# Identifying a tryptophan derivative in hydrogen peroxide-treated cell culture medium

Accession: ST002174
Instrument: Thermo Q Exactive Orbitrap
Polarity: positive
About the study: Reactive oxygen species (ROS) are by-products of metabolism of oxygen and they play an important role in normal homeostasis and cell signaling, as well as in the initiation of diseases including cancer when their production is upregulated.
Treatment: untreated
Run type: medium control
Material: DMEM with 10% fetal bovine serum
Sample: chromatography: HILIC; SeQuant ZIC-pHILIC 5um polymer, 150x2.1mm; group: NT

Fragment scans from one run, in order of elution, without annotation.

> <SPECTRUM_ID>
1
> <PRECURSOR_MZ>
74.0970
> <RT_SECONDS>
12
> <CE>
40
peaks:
  (56.0504, 0.9)
  (57.0707, 2.0)
  (74.0971, 100.0)

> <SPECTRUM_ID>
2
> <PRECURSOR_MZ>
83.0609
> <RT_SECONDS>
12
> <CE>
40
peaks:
  (59.8188, 85.3)
  (59.8283, 74.8)
  (65.8849, 84.0)
  (69.8103, 73.3)
  (72.5617, 77.7)
  (83.0609, 100.0)

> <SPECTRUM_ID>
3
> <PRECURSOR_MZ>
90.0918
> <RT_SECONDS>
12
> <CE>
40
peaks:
  (70.0657, 8.6)
  (72.0814, 100.0)
  (73.0658, 2.3)
  (90.0919, 45.3)

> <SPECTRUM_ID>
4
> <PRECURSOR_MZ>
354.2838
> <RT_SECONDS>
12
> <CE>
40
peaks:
  (54.1062, 19.7)
  (61.6151, 20.8)
  (100.7566, 23.7)
  (103.0758, 35.6)
  (122.1944, 20.9)
  (144.3005, 19.2)
  (150.3045, 20.5)
  (166.7810, 20.0)
  (219.4880, 100.0)
  (279.6065, 22.4)

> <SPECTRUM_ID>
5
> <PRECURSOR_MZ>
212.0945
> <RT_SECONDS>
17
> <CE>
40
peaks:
  (58.3234, 10.4)
  (68.5203, 8.7)
  (100.5321, 11.7)
  (149.0643, 10.4)
  (183.0413, 9.3)
  (206.4044, 11.1)
  (212.0952, 100.0)

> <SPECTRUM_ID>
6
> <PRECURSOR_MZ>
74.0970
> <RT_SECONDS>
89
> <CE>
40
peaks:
  (52.9259, 1.6)
  (62.6561, 2.0)
  (62.7314, 1.6)
  (65.0327, 1.6)
  (74.0971, 100.0)

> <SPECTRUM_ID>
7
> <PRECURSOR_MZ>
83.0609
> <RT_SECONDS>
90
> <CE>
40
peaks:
  (60.4924, 89.2)
  (62.6365, 100.0)
  (67.2368, 92.7)

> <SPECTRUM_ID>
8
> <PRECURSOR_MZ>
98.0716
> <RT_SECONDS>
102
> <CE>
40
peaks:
  (50.4054, 88.2)
  (51.2910, 90.6)
  (55.4055, 86.4)
  (69.4640, 97.4)
  (77.6224, 89.8)
  (78.7669, 100.0)

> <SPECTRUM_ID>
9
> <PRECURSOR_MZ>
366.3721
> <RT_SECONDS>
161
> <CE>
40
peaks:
  (56.5483, 24.2)
  (78.2655, 22.6)
  (82.3154, 23.4)
  (88.3592, 19.5)
  (243.4736, 22.1)
  (284.2944, 35.1)
  (303.5140, 100.0)
  (366.3717, 93.1)

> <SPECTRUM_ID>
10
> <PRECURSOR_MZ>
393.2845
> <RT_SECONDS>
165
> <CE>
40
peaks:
  (56.2213, 8.6)
  (56.7658, 9.4)
  (57.0706, 8.5)
  (87.9345, 8.8)
  (89.5735, 8.2)
  (124.4993, 8.4)
  (217.6131, 59.2)
  (358.5853, 11.8)
  (376.2583, 100.0)

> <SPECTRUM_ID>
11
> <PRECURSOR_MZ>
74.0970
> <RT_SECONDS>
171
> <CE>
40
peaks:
  (53.2801, 2.1)
  (74.0971, 100.0)

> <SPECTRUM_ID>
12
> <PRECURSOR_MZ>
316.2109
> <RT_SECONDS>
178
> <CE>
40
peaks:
  (53.3691, 28.5)
  (54.1700, 27.4)
  (59.4751, 26.7)
  (60.5329, 27.0)
  (65.6289, 29.0)
  (71.6974, 29.4)
  (100.5262, 37.5)
  (133.8693, 35.3)
  (212.7940, 33.3)
  (221.4190, 36.4)
  (303.4977, 67.8)
  (303.5403, 100.0)

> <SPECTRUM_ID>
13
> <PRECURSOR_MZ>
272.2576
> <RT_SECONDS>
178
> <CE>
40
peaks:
  (61.9078, 48.1)
  (62.0608, 100.0)
  (111.0025, 48.9)
  (272.2553, 71.5)

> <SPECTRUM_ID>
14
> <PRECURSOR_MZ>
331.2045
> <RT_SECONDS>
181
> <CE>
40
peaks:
  (158.0960, 28.5)
  (171.1048, 19.1)
  (215.2025, 100.0)
  (215.2286, 47.6)
  (226.2017, 13.6)
  (279.2611, 12.2)
  (301.1702, 14.0)

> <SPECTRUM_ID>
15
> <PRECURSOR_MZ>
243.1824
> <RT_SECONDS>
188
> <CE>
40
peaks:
  (52.0449, 9.5)
  (62.0610, 14.0)
  (147.8424, 12.2)
  (226.1787, 100.0)

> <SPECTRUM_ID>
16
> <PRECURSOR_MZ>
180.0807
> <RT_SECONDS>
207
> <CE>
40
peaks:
  (72.9794, 55.6)
  (73.0784, 100.0)
  (157.0865, 90.5)
  (162.0571, 83.3)

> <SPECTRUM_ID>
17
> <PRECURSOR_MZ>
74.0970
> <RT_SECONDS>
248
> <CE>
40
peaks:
  (50.3149, 1.9)
  (51.2467, 2.0)
  (51.7039, 2.3)
  (56.0502, 2.7)
  (61.1895, 1.9)
  (74.0971, 100.0)

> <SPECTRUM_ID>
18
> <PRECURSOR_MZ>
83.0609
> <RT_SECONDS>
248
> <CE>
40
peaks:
  (64.3289, 99.9)
  (76.6749, 100.0)

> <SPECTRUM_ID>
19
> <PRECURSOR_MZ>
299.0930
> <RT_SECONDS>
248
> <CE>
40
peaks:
  (61.0113, 10.3)
  (62.0210, 7.9)
  (83.9680, 8.9)
  (133.8405, 8.8)
  (137.0586, 100.0)
  (138.9056, 8.8)
  (279.2666, 9.4)
  (299.0937, 30.7)

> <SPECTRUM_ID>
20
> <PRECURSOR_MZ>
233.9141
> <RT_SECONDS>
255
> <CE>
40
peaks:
  (59.9985, 5.5)
  (62.9298, 21.4)
  (112.0735, 24.5)
  (133.1114, 5.7)
  (144.9930, 100.0)
  (187.8827, 33.6)
  (210.8988, 54.3)

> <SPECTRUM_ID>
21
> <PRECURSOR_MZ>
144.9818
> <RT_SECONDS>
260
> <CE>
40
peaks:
  (62.9297, 56.8)
  (121.9663, 100.0)
  (133.8367, 4.2)
  (144.9819, 9.0)

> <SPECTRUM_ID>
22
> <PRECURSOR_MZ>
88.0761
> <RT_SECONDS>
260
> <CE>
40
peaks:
  (55.9794, 8.4)
  (61.1208, 9.5)
  (62.6588, 9.3)
  (70.0657, 37.1)
  (84.5678, 9.4)
  (88.0763, 100.0)

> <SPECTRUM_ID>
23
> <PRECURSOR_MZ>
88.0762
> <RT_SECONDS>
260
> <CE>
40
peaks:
  (62.6977, 3.3)
  (72.0450, 100.0)
  (77.1420, 3.5)

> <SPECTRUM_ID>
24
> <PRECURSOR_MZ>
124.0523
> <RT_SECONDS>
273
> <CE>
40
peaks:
  (54.0427, 4.8)
  (79.0375, 5.3)
  (80.0452, 3.5)
  (80.0502, 25.2)
  (81.0534, 100.0)
  (96.0452, 5.8)
  (97.0480, 25.4)
  (107.0324, 5.0)
  (113.9504, 3.3)

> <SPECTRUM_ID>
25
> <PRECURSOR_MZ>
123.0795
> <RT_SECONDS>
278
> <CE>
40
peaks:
  (80.0501, 100.0)
  (96.0448, 21.0)
  (106.0287, 10.1)

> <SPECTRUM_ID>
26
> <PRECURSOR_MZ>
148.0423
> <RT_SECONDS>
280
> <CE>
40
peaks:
  (53.1010, 53.0)
  (58.9957, 100.0)
  (85.2319, 57.7)

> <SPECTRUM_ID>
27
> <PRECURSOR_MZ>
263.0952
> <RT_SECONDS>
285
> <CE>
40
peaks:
  (52.9540, 14.3)
  (61.8921, 13.5)
  (217.9950, 100.0)
  (242.8339, 14.9)
  (263.0970, 72.2)

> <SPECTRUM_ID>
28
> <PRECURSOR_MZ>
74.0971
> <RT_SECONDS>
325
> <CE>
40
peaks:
  (56.5294, 2.2)
  (56.5470, 1.9)
  (58.6269, 2.0)
  (74.0971, 100.0)

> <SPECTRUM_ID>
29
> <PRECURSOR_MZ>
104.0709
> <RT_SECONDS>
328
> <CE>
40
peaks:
  (58.4572, 100.0)
  (60.7221, 95.7)
  (69.8124, 91.7)
  (91.3229, 96.4)
  (97.0957, 82.9)

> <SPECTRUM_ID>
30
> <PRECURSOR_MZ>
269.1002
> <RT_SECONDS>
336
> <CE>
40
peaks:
  (137.0586, 100.0)
  (157.0874, 6.1)
  (190.8297, 5.2)
  (217.8631, 24.6)
  (217.8889, 8.1)
  (269.1002, 22.3)
